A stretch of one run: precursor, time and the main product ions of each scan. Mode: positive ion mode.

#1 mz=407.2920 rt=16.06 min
360.125;100
361.208;24
362.179;4

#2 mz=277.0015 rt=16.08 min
120.873;7
156.820;3
199.025;6
205.182;12
216.905;100
219.265;6
259.003;19
274.918;12

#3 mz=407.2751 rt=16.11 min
360.224;100
361.185;23
362.230;4

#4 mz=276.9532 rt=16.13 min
135.164;5
165.035;4
180.125;4
192.987;4
199.054;40
204.876;16
216.939;100
257.904;8
259.008;24

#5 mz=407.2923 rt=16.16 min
360.191;100
361.222;20
362.147;3

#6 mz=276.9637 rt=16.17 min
121.114;3
148.896;8
150.068;8
151.129;3
163.113;12
198.798;5
217.053;100
221.169;4
235.050;5
259.116;29

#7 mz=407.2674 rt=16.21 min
360.099;100
361.186;25
362.242;4

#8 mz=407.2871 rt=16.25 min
360.111;100
361.184;28
362.273;3

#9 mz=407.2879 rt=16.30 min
342.041;1
360.137;100
361.206;26
362.148;4

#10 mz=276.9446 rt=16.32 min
148.992;3
150.145;9
156.190;45
156.816;8
162.872;4
177.162;4
199.086;27
217.025;100
230.277;4
258.988;23

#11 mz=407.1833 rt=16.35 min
360.071;100
361.152;25
362.233;3

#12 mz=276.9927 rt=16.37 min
110.060;3
149.160;3
199.044;12
217.129;100
219.165;2
258.010;4
259.090;7

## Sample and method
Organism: Natronocalculus amylovorans
Mass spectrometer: LTQ XL
Preparation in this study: Freeze-dried biomass extracted by modified Bligh-Dyer, redissolved in hexane:isopropanol:water, analysed by normal-phase HPLC-ion trap MS (LTQ XL).
Material: archaeal biomass lipid extract
Setting: hypersaline lake isolate
Data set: Lipidome of archaea From Hypersaline Lakes2
